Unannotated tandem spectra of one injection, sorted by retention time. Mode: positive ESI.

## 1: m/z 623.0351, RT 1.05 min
623.0347	61
558.0146	32
540.0096	100
477.9735	17
476.0010	29
457.9819	11
393.9732	12

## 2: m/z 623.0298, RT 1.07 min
623.0291	66
559.0294	17
558.0156	31
541.0120	12
540.0065	100
477.9860	26
475.9958	24
455.9885	12
413.9742	13
395.9786	13
393.9633	15

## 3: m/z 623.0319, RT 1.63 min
623.0329	100
558.0112	43
540.0072	99
477.9813	35
475.9927	41
455.9901	47
393.9723	27

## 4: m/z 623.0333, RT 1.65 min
623.0312	96
558.0200	30
540.0079	100
477.9946	49
475.9918	28
455.9899	38
413.9752	21
393.9707	22

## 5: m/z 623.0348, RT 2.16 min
623.0314	85
558.0213	35
541.0010	40
539.9993	100
477.9897	52
475.9944	39
455.9889	24
413.9753	43
351.9598	30

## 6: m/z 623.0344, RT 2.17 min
623.0276	52
558.0156	15
541.0112	16
540.0015	100
478.9805	21
477.9904	36
475.9978	19
393.9690	24
331.9544	19

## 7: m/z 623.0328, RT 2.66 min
623.0276	55
558.0101	42
540.0089	100
477.9874	23
455.9579	12

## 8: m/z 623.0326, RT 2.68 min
623.0340	100
558.0098	39
541.0045	21
540.0081	81
477.9875	40
475.9996	28
413.9756	25
393.9733	44
373.9693	19

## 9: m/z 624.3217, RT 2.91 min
622.0295	100
558.0154	4
541.0084	3
540.0008	13
477.9889	6
455.9868	3
244.1267	3
186.1248	3
157.0939	4
127.0805	3

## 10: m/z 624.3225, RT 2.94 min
622.0305	100
558.0167	6
540.0074	13
477.9883	6
455.9858	4
393.9684	4
373.9659	4
127.0842	5

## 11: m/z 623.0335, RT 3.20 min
623.0362	77
558.0174	40
540.0090	100
493.9989	18
477.9921	16
475.9937	23
455.9859	19
415.9760	19
413.9844	18
393.9724	16

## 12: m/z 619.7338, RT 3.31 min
558.0151	43
541.0057	50
540.0098	100
517.2748	39
477.9918	49
475.9992	35
354.1801	29
340.2032	35
281.0907	36
226.1175	46
185.0895	42

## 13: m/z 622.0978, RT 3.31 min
558.0199	28
540.0618	23
540.0054	100
477.9890	49
475.9890	24
413.9820	32
393.9666	24
341.1848	32
226.1203	63
141.0991	28
70.0592	57

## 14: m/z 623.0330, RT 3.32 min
623.0296	63
558.0176	17
540.0070	100
477.9910	39
331.9524	21
226.1191	30
115.0836	19
101.0659	30

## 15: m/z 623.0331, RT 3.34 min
623.0354	84
558.0255	25
541.0150	25
540.0068	100
477.9910	42
415.9769	23
413.9815	21
301.0776	26
269.9335	22
70.0595	39

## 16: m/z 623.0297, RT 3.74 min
623.0359	75
558.0140	52
540.0076	100
477.9875	40
475.9967	24
331.9531	24

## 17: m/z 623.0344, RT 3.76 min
623.0273	83
558.0301	32
540.0078	100
477.9895	49
455.9847	28
415.9771	20
373.9628	20

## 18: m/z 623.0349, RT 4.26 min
623.0292	66
558.0203	63
540.0067	100
477.9859	32
476.0107	45
455.9967	21
413.9767	27
393.9790	30

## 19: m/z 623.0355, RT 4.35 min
623.0370	100
558.0233	32
540.0076	73
413.9731	38
393.9782	25
329.9648	23
136.0744	29

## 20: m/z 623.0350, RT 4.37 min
623.0300	100
558.0263	62
540.0117	82
477.9882	34
475.9938	37
415.9666	40
397.6837	30

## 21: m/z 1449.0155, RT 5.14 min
877.4694	4
876.4635	10
731.3835	6
730.3981	37
729.3933	100
634.3432	5
633.3400	11
632.3469	15
614.3362	11
536.2922	8
535.2863	27
517.2897	5
438.2361	18

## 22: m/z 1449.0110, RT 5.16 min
876.4645	8
731.3997	9
730.3942	42
729.3940	100
634.3471	3
633.3466	9
632.3398	31
615.3243	7
614.3300	17
536.2932	13
535.2908	26
517.2780	6
503.2927	5
472.2115	4
438.2338	12
420.2204	7
341.1840	5
264.1682	4

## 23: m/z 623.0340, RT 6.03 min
623.0331	100
559.0227	15
540.0076	48
455.9957	17
415.9762	19
393.9619	24
290.9329	16
267.1223	17

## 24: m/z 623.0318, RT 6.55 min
558.0161	54
540.0015	100
477.9883	54
209.0866	54
137.0538	75

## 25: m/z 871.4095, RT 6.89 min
461.2403	5
459.2220	10
457.2044	5
455.2366	4
455.1730	13
454.1753	19
453.1712	40
438.2003	27
437.1943	100
309.1650	6
237.1102	5
213.0450	5
209.0809	7
137.0524	6
123.0379	7

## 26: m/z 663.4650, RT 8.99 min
663.4653	100
223.0897	5
195.1018	5
181.0834	5
137.0551	10
123.0391	16

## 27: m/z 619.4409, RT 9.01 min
619.4392	100
558.0123	3
540.0096	7
478.9911	2
477.9979	4
329.1539	2
321.1321	3
317.1737	2
311.1503	3
265.1055	2
213.0393	2
193.0757	3
181.0840	3
123.0362	4
113.0554	4

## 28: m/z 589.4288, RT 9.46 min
589.4296	100
325.1696	3
321.1635	3
307.1498	3
291.1330	3
181.0799	3
123.0369	3
121.0976	3
115.0713	3

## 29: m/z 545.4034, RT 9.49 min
545.4041	100
543.3629	3
487.3472	3
319.2357	3
237.1134	3
197.0800	3
181.0830	7
153.0466	3
135.1147	3
123.0385	7
97.0605	3

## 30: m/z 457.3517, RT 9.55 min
457.3509	100
401.3050	3
207.0983	4
183.0612	5
138.0642	5
137.0568	5
123.0792	5
123.0382	6
121.0569	5
97.0590	6

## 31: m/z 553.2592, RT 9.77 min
553.2579	100
550.6340	8
419.1779	9
307.1493	8
295.1546	7
267.1174	6
239.0927	5
237.1091	13
209.0812	11
207.1016	8
181.0824	7
125.0180	8
123.0763	5
123.0378	17
121.0586	7
113.0560	11

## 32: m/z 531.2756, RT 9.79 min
529.3847	3
263.1294	7
255.1225	5
233.1115	4
197.0798	7
195.1032	3
193.0833	7
181.0823	4
165.0504	3
137.0563	5
135.0770	7
133.0610	10
123.0396	10
120.0861	10
119.0815	100
111.0416	7
97.0609	7
85.0235	5

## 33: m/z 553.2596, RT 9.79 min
553.2592	100
419.1877	10
367.1686	5
295.1491	7
295.1084	8
293.1742	5
279.1163	6
265.1046	5
251.1267	5
235.1283	6
209.0782	5
197.0786	7
195.0999	6
193.0826	8
181.0818	13
177.0871	6
137.0555	10
123.0368	17

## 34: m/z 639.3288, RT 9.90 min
637.3011	28
583.2759	6
582.2485	35
581.2424	100
526.1773	11
525.1824	46
469.1172	10
394.0938	9
393.0867	34
337.0237	43
331.1328	5
311.1447	5
211.0924	5
181.0829	5
147.1147	14
137.0560	13
123.0382	10
83.0456	5

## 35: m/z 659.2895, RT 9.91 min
659.2888	100
639.3208	2
583.2577	3
582.2492	3
341.1579	2
335.2195	2
295.1175	3
293.1314	2
209.0785	2
181.0823	4
179.1014	3
135.0736	2
123.0402	2
121.0561	2
109.1069	2

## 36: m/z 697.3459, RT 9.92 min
677.2929	3
661.2928	4
660.2923	27
659.2895	100
638.3101	6
637.3070	15
583.2527	3
582.2466	12
581.2439	41
526.1862	3
525.1823	13
393.0866	10
337.0221	5
123.0380	3

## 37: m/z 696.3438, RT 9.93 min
693.5071	3
692.5097	3
660.2882	21
659.2875	100
638.3130	9
637.3018	27
583.2467	4
582.2480	20
581.2442	58
526.1870	4
525.1789	21
469.1150	4
393.0866	13
337.0215	4
255.1193	3
137.0543	3
123.0768	2
123.0391	3

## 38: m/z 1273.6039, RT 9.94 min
639.3145	11
638.3092	38
637.3058	100
583.2530	3
582.2503	8
581.2415	20

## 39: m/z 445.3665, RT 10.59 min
445.3668	100
443.3470	9
255.1205	5
238.1133	4
237.1435	7
237.1059	4
223.0946	4
209.0771	5
195.1027	8
179.1035	4
123.0381	12
97.0587	4

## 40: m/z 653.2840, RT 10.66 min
653.2853	43
599.2219	13
598.2229	34
597.2193	100
542.1635	16
541.1581	74
409.0639	79
385.1637	11
353.1560	11
353.0012	35
329.0964	24
273.0356	22
209.0780	14
181.0821	17
147.1162	19
137.0538	17
123.0378	21
99.0223	32

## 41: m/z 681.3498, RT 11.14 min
645.2997	3
644.2963	21
643.2938	100
621.3125	4
565.2484	5
510.1919	4
509.1861	16
453.1232	6
335.1758	3
279.1151	8
271.2046	3
223.0524	7
215.1425	2

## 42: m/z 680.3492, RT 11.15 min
644.2977	19
643.2935	100
622.3186	3
621.3127	7
566.2509	3
565.2495	9
510.1916	9
509.1867	26
454.1275	3
453.1223	8
335.1779	7
280.1172	2
279.1138	11
271.2054	5
223.0521	10
215.1429	3

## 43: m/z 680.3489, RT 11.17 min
644.2968	23
643.2935	100
565.2509	8
510.1924	6
509.1854	30
453.1234	7
341.1568	5
335.1823	8
279.1614	5
279.1139	15
271.2085	6
223.0518	7
221.1162	5
209.0760	6
197.0757	6
181.0821	5
137.0536	7
123.0400	12

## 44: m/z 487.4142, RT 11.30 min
487.4151	100
485.3979	16
281.1024	4
255.1163	7
223.0950	5
219.1342	5
209.0788	15
197.0769	13
193.0822	7
181.0831	5
169.0483	5
165.0850	4
123.0391	9

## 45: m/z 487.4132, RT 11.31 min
487.4134	100
485.3966	13
209.0783	4
197.0751	4
195.0999	5
181.0832	5
137.0566	4
123.0743	4
123.0399	8

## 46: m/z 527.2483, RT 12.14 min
525.2850	23
325.1634	25
283.1192	21
279.1598	22
267.1187	24
255.1200	21
251.1285	31
221.1161	33
211.0943	23
209.0792	48
197.0779	31
195.0982	21
193.0832	22
181.0823	89
177.0835	22
123.0382	100
121.0573	31
109.0992	28

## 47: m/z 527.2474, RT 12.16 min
525.2916	24
329.1563	23
293.1344	25
283.1199	32
267.1204	42
265.1419	33
255.1223	22
251.1267	30
223.0968	30
221.1179	25
209.0775	31
193.0847	22
181.0802	42
179.0660	22
137.0557	31
123.0793	22
123.0387	100
121.0599	23

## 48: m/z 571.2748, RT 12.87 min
569.4883	41
329.1563	31
327.1398	26
313.1645	37
267.1208	28
255.1215	44
237.1101	50
221.1115	27
209.0761	31
207.0961	26
197.0765	33
195.0992	37
193.0820	37
181.0789	41
179.0656	30
137.0553	57
123.0390	100
121.0598	36

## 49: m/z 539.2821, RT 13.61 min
299.3082	10
295.1555	7
293.1392	7
283.2832	24
282.2793	100
281.2968	12
267.1224	8
251.1247	10
237.1093	17
223.0893	8
221.1170	6
195.1000	6
181.0829	16
179.0675	9
177.0860	7
137.0549	11
123.0390	23
121.0607	8

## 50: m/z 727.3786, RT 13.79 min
687.4469	9
686.4380	50
685.4377	100
399.1986	5
385.1855	7
369.1940	7
365.1888	5
329.1667	6
255.1181	6
237.1122	6
223.0938	6
209.0802	6
197.0820	5
195.0960	7
193.0825	9
181.0817	10
137.0552	8
123.0390	22

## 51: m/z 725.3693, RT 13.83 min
687.4467	12
686.4379	44
685.4397	100
407.2084	12
399.1982	13
395.1678	12
385.1744	15
369.1895	12
367.1822	21
255.1185	21
237.1083	21
223.0964	13
209.0760	21
193.0822	24
181.0827	25
179.0663	16
137.0545	17
123.0398	32

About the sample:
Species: Homo sapiens
MS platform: maXis
Method: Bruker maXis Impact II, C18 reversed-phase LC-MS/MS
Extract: ethyl acetate and methanol
Material: sputum
Clinical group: cystic fibrosis
Study: Longitudinal CF Sputum Samples
Keywords: Cystic Fibrosis
Repository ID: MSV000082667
